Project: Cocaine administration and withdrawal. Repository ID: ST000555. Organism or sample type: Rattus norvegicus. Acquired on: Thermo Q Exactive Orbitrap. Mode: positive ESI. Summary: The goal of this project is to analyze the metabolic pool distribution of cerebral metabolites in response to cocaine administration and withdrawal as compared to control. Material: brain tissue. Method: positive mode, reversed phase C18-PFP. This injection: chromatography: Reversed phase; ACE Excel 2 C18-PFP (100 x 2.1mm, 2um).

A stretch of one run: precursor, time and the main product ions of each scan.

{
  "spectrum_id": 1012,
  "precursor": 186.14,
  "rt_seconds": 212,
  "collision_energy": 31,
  "mass": [170.09, 169.02, 168.19, 167.08, 157.13, 151.12, 149.12, 140.99, 140.11, 139.10, 126.08, 123.03, 111.14, 110.10],
  "abundance": [94, 907, 528, 1000, 187, 149, 83, 90, 176, 161, 109, 179, 85, 720]
}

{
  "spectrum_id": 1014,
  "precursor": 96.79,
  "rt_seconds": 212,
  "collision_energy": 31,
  "mass": [79.13, 69.17, 67.16, 55.15],
  "abundance": [1000, 875, 85, 693]
}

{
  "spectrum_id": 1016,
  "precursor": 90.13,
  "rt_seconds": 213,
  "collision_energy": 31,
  "mass": [72.15, 61.88, 60.91, 57.08],
  "abundance": [732, 1000, 149, 58]
}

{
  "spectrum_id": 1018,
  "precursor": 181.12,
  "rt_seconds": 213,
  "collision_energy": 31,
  "mass": [163.08, 162.07, 148.97, 135.11, 134.15, 133.16, 132.34],
  "abundance": [56, 41, 228, 206, 1000, 591, 46]
}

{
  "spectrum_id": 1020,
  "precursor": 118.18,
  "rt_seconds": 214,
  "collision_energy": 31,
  "mass": [72.13],
  "abundance": [1000]
}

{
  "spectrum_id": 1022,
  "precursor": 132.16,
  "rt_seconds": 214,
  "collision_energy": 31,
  "mass": [86.14],
  "abundance": [1000]
}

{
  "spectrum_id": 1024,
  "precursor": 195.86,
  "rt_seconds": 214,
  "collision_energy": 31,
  "mass": [178.09, 177.08, 163.90],
  "abundance": [56, 51, 1000]
}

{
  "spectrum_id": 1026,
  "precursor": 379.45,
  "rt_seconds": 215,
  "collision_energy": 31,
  "mass": [370.66, 362.25, 245.16, 244.18],
  "abundance": [1000, 425, 47, 41]
}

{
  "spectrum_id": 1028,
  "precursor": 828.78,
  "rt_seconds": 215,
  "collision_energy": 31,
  "mass": [816.55, 813.36, 812.46, 810.86, 804.20, 803.13, 800.55, 799.76, 798.44, 784.95, 781.29, 752.99, 712.17, 707.88],
  "abundance": [77, 88, 308, 121, 113, 1000, 160, 82, 101, 81, 729, 390, 134, 315]
}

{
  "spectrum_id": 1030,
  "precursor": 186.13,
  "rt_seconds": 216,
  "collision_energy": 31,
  "mass": [170.03, 169.06, 168.28, 167.08, 158.14, 156.96, 154.02, 150.98, 149.19, 140.14, 139.12, 123.08, 111.17, 110.10],
  "abundance": [122, 756, 577, 1000, 108, 219, 126, 163, 98, 130, 156, 217, 99, 722]
}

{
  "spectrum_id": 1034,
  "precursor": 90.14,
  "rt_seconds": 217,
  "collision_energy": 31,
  "mass": [72.05, 62.25, 61.58, 60.51, 58.13],
  "abundance": [1000, 283, 875, 65, 60]
}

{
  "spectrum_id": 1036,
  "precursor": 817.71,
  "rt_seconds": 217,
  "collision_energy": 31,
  "mass": [801.31, 799.67, 760.11, 759.11, 750.14, 696.38, 673.32, 658.01, 649.11, 593.99, 584.37, 583.35, 448.24, 387.21],
  "abundance": [131, 317, 452, 1000, 201, 158, 148, 213, 182, 173, 187, 578, 303, 420]
}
